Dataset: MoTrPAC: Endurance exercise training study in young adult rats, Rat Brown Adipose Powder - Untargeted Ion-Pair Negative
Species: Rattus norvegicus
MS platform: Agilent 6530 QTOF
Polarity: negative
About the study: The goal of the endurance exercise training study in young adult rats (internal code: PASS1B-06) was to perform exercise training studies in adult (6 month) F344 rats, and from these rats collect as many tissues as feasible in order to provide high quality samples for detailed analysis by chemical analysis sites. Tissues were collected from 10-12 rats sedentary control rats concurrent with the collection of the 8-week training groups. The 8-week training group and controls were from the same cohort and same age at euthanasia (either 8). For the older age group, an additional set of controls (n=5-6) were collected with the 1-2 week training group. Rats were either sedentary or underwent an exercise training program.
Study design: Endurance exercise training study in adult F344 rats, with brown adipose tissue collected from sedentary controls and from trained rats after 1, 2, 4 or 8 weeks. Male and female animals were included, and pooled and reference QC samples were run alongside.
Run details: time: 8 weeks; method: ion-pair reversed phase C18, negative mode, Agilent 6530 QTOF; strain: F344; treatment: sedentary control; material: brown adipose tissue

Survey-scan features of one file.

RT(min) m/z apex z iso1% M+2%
6.97 388.009 3.8e3 - - -
6.97 255.984 3.7e3 - - -
6.97 402.961 2.6e3 - - -
6.97 790.064 2.5e3 - - -
6.97 382.002 2.3e3 - - -
6.98 288.120 8.1e3 - - -
6.98 335.010 4.4e3 - - -
6.98 724.086 4.2e3 1 34 -
6.98 304.981 4.0e3 - - -
6.98 569.206 2.4e3 - - -
6.98 533.227 2.4e3 - - -
6.98 310.102 2.4e3 - - -
7.00 290.962 5.2e3 - - -
7.00 110.985 4.5e3 - - -
7.00 746.068 2.4e3 - - -
7.00 434.023 2.3e3 - - -
7.02 372.962 4.2e3 - - -
7.02 446.098 4.0e3 - - -
7.02 520.998 3.2e3 - - -
7.02 308.930 2.5e3 - - -
7.02 392.928 2.5e3 - - -
7.02 117.928 2.5e3 - - -
7.03 296.973 3.2e3 - - -
7.03 454.963 2.9e3 - - -
7.03 472.934 2.6e3 - - -
7.03 318.972 2.4e3 - - -
7.05 362.987 2.5e3 - - -
7.05 410.926 2.3e3 - - -
7.07 236.971 5.8e3 - - -
7.07 316.978 5.4e3 - - -
7.07 498.983 4.7e3 - - -
7.07 401.025 4.6e3 - - -
7.07 522.962 2.5e3 - - -
7.07 394.960 2.5e3 - - -
7.08 141.017 1.3e4 1 9 -
7.08 229.012 1.1e4 1 11 -
7.08 96.970 7.8e3 - - -
7.08 374.993 4.6e3 - - -
7.08 242.965 3.0e3 - - -
7.08 474.968 2.9e3 - - -
